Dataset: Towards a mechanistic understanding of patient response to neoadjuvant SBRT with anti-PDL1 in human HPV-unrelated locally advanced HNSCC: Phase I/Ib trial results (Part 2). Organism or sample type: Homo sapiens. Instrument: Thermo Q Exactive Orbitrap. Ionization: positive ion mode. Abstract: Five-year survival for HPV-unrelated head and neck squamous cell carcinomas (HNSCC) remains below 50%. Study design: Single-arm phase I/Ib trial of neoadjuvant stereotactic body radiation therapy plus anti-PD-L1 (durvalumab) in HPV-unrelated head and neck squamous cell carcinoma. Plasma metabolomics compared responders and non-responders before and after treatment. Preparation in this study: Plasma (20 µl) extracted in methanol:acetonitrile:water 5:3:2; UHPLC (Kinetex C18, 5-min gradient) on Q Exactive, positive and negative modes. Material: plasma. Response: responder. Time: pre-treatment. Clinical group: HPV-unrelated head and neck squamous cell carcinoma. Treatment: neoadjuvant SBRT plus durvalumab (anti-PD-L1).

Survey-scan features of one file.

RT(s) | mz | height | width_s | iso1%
36 | 110.009 | 8.2e6 | 3 | 3
36 | 102.535 | 8.2e6 | 3 | -
36 | 239.966 | 8.1e6 | 3 | 14
36 | 280.993 | 6.2e6 | 3 | 13
36 | 152.036 | 5.6e6 | 3 | 11
36 | 83.037 | 5.4e6 | 3 | -
36 | 164.067 | 5.0e6 | 3 | 5
36 | 124.041 | 4.5e6 | 3 | 5
36 | 82.014 | 3.9e6 | 3 | 3
36 | 82.022 | 3.3e6 | 3 | -
36 | 257.977 | 3.1e6 | 3 | 13
36 | 192.062 | 2.2e6 | 3 | 9
36 | 171.005 | 1.7e6 | 3 | -
36 | 216.950 | 1.5e6 | 3 | 10
36 | 129.979 | 1.5e6 | 3 | -
36 | 369.924 | 1.3e6 | 3 | 18
36 | 83.517 | 9.8e5 | 3 | -
36 | 156.984 | 7.6e5 | 3 | -
36 | 146.030 | 7.3e5 | 3 | 15
36 | 245.915 | 7.1e5 | 3 | -
36 | 198.939 | 7.0e5 | 3 | -
36 | 71.029 | 7.0e5 | 3 | -
36 | 147.516 | 6.7e5 | 3 | -
36 | 103.032 | 5.8e5 | 4 | -
36 | 234.961 | 5.2e5 | 3 | -
36 | 168.010 | 5.0e5 | 3 | -
36 | 458.855 | 4.3e5 | 3 | -
36 | 410.950 | 4.2e5 | 3 | -
36 | 142.052 | 4.2e5 | 3 | -
36 | 90.526 | 1.0e8 | 3 | 0
36 | 167.013 | 8.3e7 | 3 | 5
36 | 125.986 | 7.9e7 | 3 | 3
36 | 81.520 | 5.5e7 | 3 | -
36 | 143.997 | 2.3e7 | 3 | 3
36 | 70.013 | 1.9e7 | 3 | -
36 | 97.991 | 1.9e7 | 3 | 2
36 | 139.018 | 1.8e7 | 3 | 4
36 | 79.018 | 1.4e7 | 3 | -
36 | 255.944 | 1.3e7 | 2 | 5
36 | 99.531 | 1.2e7 | 4 | -
36 | 84.960 | 8.1e6 | 3 | -
36 | 91.027 | 6.7e6 | 3 | -
36 | 208.039 | 5.5e6 | 3 | 7
36 | 296.970 | 5.3e6 | 2 | 7
36 | 102.970 | 3.7e6 | 3 | -
36 | 232.928 | 2.8e6 | 3 | -
36 | 116.002 | 2.7e6 | 3 | -
36 | 214.917 | 2.6e6 | 3 | -
36 | 88.023 | 2.0e6 | 3 | -
36 | 120.981 | 2.0e6 | 3 | -
36 | 185.023 | 1.8e6 | 3 | 7
36 | 273.954 | 1.7e6 | 3 | -
36 | 385.901 | 1.5e6 | 2 | -
36 | 102.532 | 1.4e6 | 3 | -
36 | 91.024 | 9.7e5 | 3 | -
36 | 250.938 | 7.4e5 | 2 | -
36 | 286.941 | 7.2e5 | 3 | -
36 | 91.524 | 6.7e5 | 3 | -
36 | 162.007 | 6.6e5 | 3 | -
36 | 82.019 | 6.2e5 | 3 | -
36 | 180.044 | 5.9e5 | 3 | -
36 | 147.990 | 5.7e5 | 3 | -
36 | 259.936 | 5.6e5 | 2 | -
36 | 70.514 | 5.4e5 | 3 | -
36 | 74.033 | 5.2e5 | 1 | -
36 | 213.018 | 5.2e5 | 3 | -
36 | 79.519 | 5.1e5 | 3 | -
36 | 344.875 | 4.7e5 | 3 | -
36 | 143.011 | 4.2e5 | 3 | -
36 | 116.070 | 4.1e5 | 4 | -
36 | 147.113 | 3.1e6 | 3 | 9
36 | 130.086 | 1.3e6 | 3 | -
36 | 133.097 | 1.0e6 | 3 | -
36 | 307.953 | 8.5e5 | 2 | 16
36 | 100.033 | 7.6e5 | 3 | -
37 | 152.947 | 2.8e6 | 2 | -
37 | 350.892 | 2.2e6 | 2 | -
37 | 282.904 | 2.1e6 | 2 | -
37 | 418.879 | 1.9e6 | 2 | -
37 | 486.866 | 1.3e6 | 1 | -
37 | 204.957 | 1.2e6 | 2 | 10
37 | 334.914 | 1.2e6 | 1 | 20
37 | 323.931 | 1.1e6 | 1 | -
37 | 402.901 | 9.5e5 | 2 | -
37 | 140.068 | 8.8e5 | 4 | -
37 | 266.927 | 7.6e5 | 2 | 17
37 | 470.889 | 6.9e5 | 1 | -
37 | 170.958 | 5.6e5 | 2 | -
37 | 480.849 | 5.0e5 | 1 | -
37 | 464.872 | 4.6e5 | 1 | -
37 | 412.862 | 4.5e5 | 1 | -
37 | 288.921 | 1.3e7 | 2 | 4
37 | 220.934 | 1.0e7 | 2 | 3
37 | 272.944 | 2.5e6 | 2 | 14
37 | 193.973 | 2.3e6 | 2 | 5
37 | 340.931 | 1.2e6 | 2 | 12
37 | 622.841 | 8.9e5 | 1 | -
37 | 554.854 | 8.7e5 | 2 | -
37 | 690.829 | 6.9e5 | 1 | -
37 | 538.876 | 5.6e5 | 1 | -
37 | 758.816 | 5.3e5 | 1 | -
37 | 356.909 | 4.8e6 | 2 | 6
37 | 424.896 | 4.7e6 | 2 | 6
37 | 492.883 | 3.0e6 | 2 | 10
37 | 560.871 | 2.6e6 | 2 | 13
37 | 408.918 | 1.1e6 | 2 | 20
37 | 476.906 | 7.5e5 | 2 | -
37 | 544.893 | 5.3e5 | 2 | -
38 | 628.858 | 2.4e6 | 2 | -
38 | 185.115 | 2.0e6 | 4 | 8
38 | 156.077 | 1.9e6 | 4 | -
38 | 696.845 | 1.9e6 | 2 | -
38 | 764.833 | 1.4e6 | 2 | -
38 | 832.820 | 1.1e6 | 2 | -
38 | 135.003 | 8.5e5 | 3 | -
38 | 900.807 | 8.2e5 | 2 | -
38 | 665.860 | 7.8e5 | 1 | -
38 | 733.848 | 7.1e5 | 1 | -
38 | 169.095 | 6.9e5 | 2 | -
38 | 631.867 | 6.7e5 | 1 | -
38 | 270.977 | 6.5e5 | 2 | -
38 | 699.854 | 6.0e5 | 2 | -
38 | 301.140 | 5.8e5 | 3 | -
38 | 767.841 | 5.2e5 | 1 | -
38 | 801.835 | 4.7e5 | 2 | -
38 | 906.825 | 2.4e6 | 2 | 17
38 | 191.076 | 1.3e6 | 3 | -
38 | 974.812 | 9.8e5 | 1 | -
38 | 600.881 | 9.1e5 | 1 | -
38 | 872.831 | 6.5e5 | 1 | -
38 | 177.061 | 6.5e5 | 3 | -
38 | 327.051 | 5.9e5 | 2 | -
38 | 940.819 | 5.0e5 | 1 | -
38 | 669.371 | 4.2e5 | 1 | -
38 | 226.951 | 1.2e8 | 2 | 3
38 | 362.926 | 2.3e7 | 2 | 6
38 | 430.913 | 2.2e7 | 2 | 7
38 | 498.900 | 1.4e7 | 2 | 8
38 | 566.888 | 1.1e7 | 2 | 9
38 | 294.938 | 1.0e7 | 2 | 5
38 | 634.875 | 1.0e7 | 2 | 9
38 | 702.862 | 9.0e6 | 2 | 13
38 | 175.119 | 8.0e6 | 2 | 5
38 | 770.850 | 6.5e6 | 2 | 12
38 | 838.837 | 4.8e6 | 2 | 14
38 | 668.869 | 2.0e6 | 1 | -
38 | 736.856 | 1.7e6 | 1 | 11
38 | 378.900 | 1.5e6 | 2 | -
38 | 446.887 | 1.3e6 | 2 | -
38 | 804.844 | 1.2e6 | 1 | -
38 | 514.874 | 7.7e5 | 2 | -
38 | 582.861 | 6.3e5 | 2 | -
38 | 178.059 | 5.2e5 | 2 | -
38 | 650.849 | 5.1e5 | 2 | -
38 | 718.837 | 4.3e5 | 2 | -
39 | 90.976 | 6.6e7 | 2 | 1
39 | 158.964 | 3.3e7 | 2 | 2
39 | 242.925 | 5.8e6 | 2 | 4
39 | 692.834 | 2.6e6 | 1 | -
39 | 624.846 | 2.6e6 | 1 | -
39 | 219.083 | 1.9e6 | 2 | -
39 | 197.101 | 1.8e6 | 2 | 7
39 | 132.003 | 9.0e5 | 2 | -
39 | 310.912 | 7.8e5 | 2 | -
39 | 106.950 | 7.3e5 | 2 | -
39 | 663.854 | 6.7e5 | 1 | -
39 | 629.861 | 6.7e5 | 2 | 37
39 | 697.848 | 6.4e5 | 2 | 29
39 | 731.842 | 6.1e5 | 1 | -
39 | 200.040 | 6.0e5 | 3 | -
39 | 765.836 | 5.6e5 | 2 | -
39 | 189.160 | 4.8e5 | 3 | -
39 | 964.783 | 4.1e5 | 1 | -
39 | 216.922 | 3.1e7 | 1 | -
39 | 218.919 | 9.8e6 | 1 | -
39 | 352.897 | 7.9e6 | 1 | -
39 | 420.884 | 6.6e6 | 1 | -
39 | 488.871 | 4.3e6 | 1 | -
39 | 556.859 | 3.0e6 | 1 | -
39 | 284.910 | 2.6e6 | 1 | -
39 | 354.894 | 2.4e6 | 1 | -
39 | 232.896 | 2.1e6 | 1 | -
39 | 422.881 | 2.0e6 | 1 | -
39 | 490.868 | 1.2e6 | 1 | -
39 | 558.855 | 9.5e5 | 1 | -
39 | 286.907 | 8.8e5 | 1 | -
39 | 752.790 | 6.2e5 | 2 | -
39 | 120.003 | 5.1e5 | 1 | -
39 | 206.894 | 6.5e6 | 1 | -
39 | 208.891 | 4.0e6 | 1 | -
39 | 148.935 | 1.8e6 | 1 | -
39 | 225.034 | 1.5e6 | 1 | -
39 | 134.019 | 1.2e6 | 1 | -
39 | 150.014 | 7.0e5 | 2 | -
40 | 162.112 | 1.7e8 | 1 | 7
40 | 104.107 | 3.4e7 | 1 | 5
40 | 80.948 | 2.9e7 | 2 | -
40 | 147.076 | 1.6e7 | 3 | 5
40 | 90.055 | 1.1e7 | 1 | 2
40 | 82.945 | 1.0e7 | 2 | -
40 | 130.050 | 9.8e6 | 3 | 5
40 | 256.820 | 8.3e6 | 1 | -
40 | 191.040 | 7.7e6 | 2 | 5
40 | 169.058 | 6.3e6 | 2 | 5
40 | 254.823 | 6.2e6 | 1 | -
40 | 138.906 | 5.5e6 | 2 | -
40 | 258.817 | 3.6e6 | 1 | -
40 | 140.903 | 3.5e6 | 2 | -
40 | 314.779 | 2.8e6 | 1 | -
40 | 372.737 | 2.5e6 | 1 | -
40 | 120.065 | 2.4e6 | 1 | -
40 | 316.776 | 2.0e6 | 1 | -
40 | 374.734 | 2.0e6 | 1 | -
40 | 312.782 | 1.9e6 | 1 | -
40 | 219.026 | 1.8e6 | 2 | -
40 | 430.696 | 1.8e6 | 1 | -
40 | 432.693 | 1.6e6 | 1 | -
40 | 96.922 | 1.5e6 | 2 | -
40 | 370.740 | 1.3e6 | 1 | -
40 | 176.103 | 1.3e6 | 2 | -
40 | 164.029 | 1.1e6 | 2 | -
40 | 198.085 | 1.1e6 | 2 | -
40 | 76.039 | 9.5e5 | 9 | -
40 | 376.731 | 8.9e5 | 1 | -
40 | 248.998 | 8.8e5 | 2 | -
40 | 151.048 | 8.8e5 | 2 | -
40 | 84.044 | 8.8e5 | 3 | -
40 | 260.814 | 7.4e5 | 1 | -
40 | 169.986 | 6.4e5 | 2 | -
40 | 220.066 | 5.9e5 | 2 | -
40 | 318.773 | 5.8e5 | 1 | -
40 | 106.050 | 5.4e5 | 2 | -
40 | 272.794 | 5.3e5 | 1 | -
40 | 142.901 | 5.2e5 | 1 | -
40 | 163.110 | 5.2e5 | 1 | -
40 | 366.913 | 5.0e5 | 1 | -
40 | 308.954 | 4.9e5 | 1 | -
40 | 102.055 | 4.8e5 | 3 | -
40 | 222.888 | 4.5e5 | 2 | -
40 | 152.032 | 4.5e5 | 2 | -
40 | 203.052 | 6.9e7 | 2 | 7
40 | 114.066 | 1.8e7 | 1 | 4
40 | 76.076 | 7.3e6 | 2 | -
40 | 383.115 | 6.0e6 | 1 | 13
40 | 196.865 | 4.9e6 | 1 | -
40 | 198.862 | 4.6e6 | 1 | -
40 | 318.969 | 3.5e6 | 1 | -
40 | 244.079 | 2.2e6 | 2 | 9
40 | 320.966 | 2.2e6 | 1 | -
40 | 376.928 | 2.1e6 | 1 | -
40 | 378.925 | 2.0e6 | 1 | -
40 | 164.930 | 2.0e6 | 2 | -
40 | 494.842 | 1.6e6 | 2 | -
40 | 136.048 | 1.4e6 | 2 | -
40 | 200.859 | 1.3e6 | 1 | -
40 | 94.065 | 9.9e5 | 1 | -
40 | 148.060 | 9.7e5 | 3 | -
40 | 306.957 | 7.7e5 | 2 | -
40 | 364.916 | 5.5e5 | 1 | -
40 | 436.883 | 4.6e5 | 2 | -
40 | 118.086 | 7.7e7 | 3 | 5
40 | 132.077 | 2.0e7 | 1 | 4
40 | 74.060 | 7.8e6 | 2 | 3
40 | 261.011 | 3.5e6 | 1 | -
40 | 80.049 | 3.3e6 | 3 | 5
40 | 146.117 | 2.8e6 | 1 | -
40 | 74.096 | 1.9e6 | 1 | -
40 | 142.948 | 1.2e6 | 2 | -
40 | 198.097 | 8.8e5 | 1 | -
41 | 121.072 | 9.5e5 | 1 | -
41 | 122.027 | 6.3e5 | 2 | -
41 | 116.070 | 7.2e7 | 1 | 5
41 | 236.998 | 4.3e7 | 2 | 6
41 | 643.033 | 6.2e6 | 1 | -
41 | 451.006 | 5.2e6 | 1 | 14
41 | 160.133 | 5.0e6 | 2 | 8
41 | 70.065 | 3.9e6 | 1 | 4
41 | 144.102 | 2.6e6 | 2 | 7
41 | 665.015 | 2.2e6 | 1 | -
41 | 252.972 | 2.0e6 | 2 | -
41 | 154.969 | 9.6e5 | 1 | -
41 | 472.988 | 7.8e5 | 1 | -
41 | 102.066 | 7.6e5 | 2 | -
41 | 686.997 | 6.3e5 | 1 | -
41 | 395.079 | 5.9e5 | 1 | -
41 | 229.118 | 5.8e5 | 1 | -
41 | 276.118 | 4.6e5 | 2 | -
41 | 215.016 | 5.6e8 | 2 | 7
41 | 86.096 | 2.0e8 | 2 | 5
41 | 204.123 | 4.7e7 | 2 | 9
41 | 132.102 | 4.5e7 | 2 | 6
41 | 210.061 | 4.4e7 | 2 | 7
41 | 407.042 | 3.0e7 | 1 | -
41 | 429.024 | 2.9e7 | 2 | 13
41 | 182.081 | 2.2e7 | 2 | 9
41 | 72.081 | 1.6e7 | 2 | 3
41 | 129.018 | 1.4e7 | 1 | -
41 | 169.035 | 1.3e7 | 1 | 5
41 | 193.034 | 1.0e7 | 2 | 6
41 | 147.029 | 9.1e6 | 2 | 6
41 | 175.024 | 8.2e6 | 1 | -
41 | 130.086 | 6.6e6 | 2 | 7
41 | 136.076 | 5.7e6 | 2 | 9
41 | 230.990 | 4.9e6 | 2 | -
41 | 165.054 | 4.5e6 | 1 | 10
41 | 139.002 | 4.4e6 | 2 | 7
41 | 144.982 | 3.4e6 | 2 | -
41 | 150.058 | 3.4e6 | 1 | 5
41 | 157.013 | 2.4e6 | 1 | -
41 | 229.154 | 2.0e6 | 2 | -
41 | 405.025 | 1.9e6 | 1 | -
41 | 137.046 | 1.7e6 | 2 | -
41 | 102.128 | 1.7e6 | 2 | 7
41 | 123.044 | 1.6e6 | 1 | -
41 | 146.980 | 1.6e6 | 1 | -
41 | 153.066 | 1.4e6 | 2 | -
41 | 310.113 | 1.4e6 | 1 | -
41 | 119.016 | 9.9e5 | 2 | -
41 | 133.032 | 9.7e5 | 1 | -
41 | 186.112 | 9.3e5 | 2 | 11
41 | 232.154 | 9.0e5 | 1 | -
41 | 308.021 | 7.2e5 | 1 | -
41 | 163.053 | 6.8e5 | 1 | -
41 | 148.097 | 6.7e5 | 2 | -
41 | 409.018 | 6.6e5 | 1 | -
41 | 119.049 | 6.1e5 | 1 | -
41 | 361.062 | 5.7e5 | 1 | -
41 | 87.093 | 5.6e5 | 2 | -
41 | 158.117 | 5.5e5 | 1 | -
41 | 85.028 | 4.3e5 | 2 | -
42 | 699.865 | 2.8e7 | 1 | 18
42 | 166.086 | 1.5e7 | 2 | 8
42 | 120.081 | 8.9e6 | 1 | 9
42 | 731.855 | 7.9e6 | 2 | 20
42 | 729.839 | 5.8e6 | 1 | 20
42 | 745.871 | 5.2e6 | 1 | 20
42 | 188.070 | 3.6e6 | 2 | 13
42 | 256.042 | 2.8e6 | 2 | 11
42 | 205.097 | 2.7e6 | 2 | 12
42 | 98.984 | 2.3e6 | 6 | -
42 | 795.850 | 2.3e6 | 1 | 23
42 | 743.855 | 1.2e6 | 1 | 19
42 | 437.972 | 1.0e6 | 2 | 45
42 | 727.835 | 9.0e5 | 1 | -
42 | 441.977 | 7.9e5 | 1 | 27
42 | 440.980 | 7.1e5 | 2 | -
42 | 172.133 | 7.0e5 | 2 | -
42 | 763.827 | 7.0e5 | 1 | -
42 | 212.008 | 6.8e5 | 2 | -
42 | 241.031 | 5.0e5 | 3 | -
42 | 615.034 | 5.0e5 | 1 | -
42 | 293.097 | 4.8e5 | 2 | -
42 | 229.031 | 4.8e5 | 2 | -
42 | 828.785 | 1.1e7 | 2 | 20
42 | 760.845 | 1.6e6 | 2 | -
42 | 779.855 | 1.5e6 | 2 | 17
42 | 703.824 | 5.2e5 | 2 | -
42 | 290.978 | 4.7e5 | 2 | -
42 | 850.767 | 2.1e6 | 2 | 18
42 | 818.865 | 4.8e5 | 4 | 24
43 | 636.758 | 3.8e7 | 5 | 12
43 | 652.732 | 1.0e6 | 5 | 13
43 | 170.096 | 8.7e5 | 75 | 12
43 | 658.740 | 1.6e6 | 2 | 12
44 | 674.808 | 2.1e6 | 3 | 10
44 | 614.776 | 3.5e7 | 4 | 12
44 | 360.967 | 3.0e7 | 4 | 12
44 | 83.060 | 1.6e7 | 8 | 5
44 | 646.802 | 1.6e7 | 4 | 13
44 | 84.081 | 1.5e7 | 10 | 6
44 | 233.055 | 5.1e6 | 3 | 11
44 | 674.833 | 3.1e6 | 4 | 14
44 | 318.956 | 1.3e6 | 3 | 9
44 | 712.752 | 4.3e5 | 6 | 16
44 | 631.802 | 1.3e8 | 6 | 12
44 | 192.053 | 7.5e5 | 3 | 9
45 | 146.027 | 6.8e5 | 5 | -
46 | 212.143 | 5.5e5 | 71 | -
47 | 236.998 | 4.3e6 | 3 | 6
47 | 256.042 | 6.1e5 | 4 | 9
47 | 215.016 | 4.5e7 | 5 | 7
47 | 429.024 | 1.5e6 | 3 | 14
48 | 88.076 | 1.0e6 | 5 | 5
48 | 76.076 | 6.0e5 | 4 | -
48 | 110.020 | 4.5e5 | 6 | -
49 | 182.029 | 8.9e5 | 3 | 5
51 | 204.123 | 1.3e6 | 2 | 9
51 | 169.036 | 7.4e5 | 2 | 6
52 | 407.042 | 2.0e6 | 3 | 14
52 | 210.061 | 5.6e7 | 2 | 7
52 | 193.034 | 1.2e7 | 2 | 6
52 | 129.018 | 8.9e6 | 2 | 5
52 | 175.024 | 8.4e6 | 2 | 6
52 | 147.029 | 7.5e6 | 3 | 5
52 | 139.002 | 5.0e6 | 2 | 6
52 | 157.013 | 2.0e6 | 2 | 6
52 | 441.978 | 1.8e6 | 3 | -
52 | 111.008 | 1.4e6 | 2 | 4
52 | 293.097 | 1.0e6 | 4 | 14
52 | 409.019 | 9.3e5 | 4 | 14
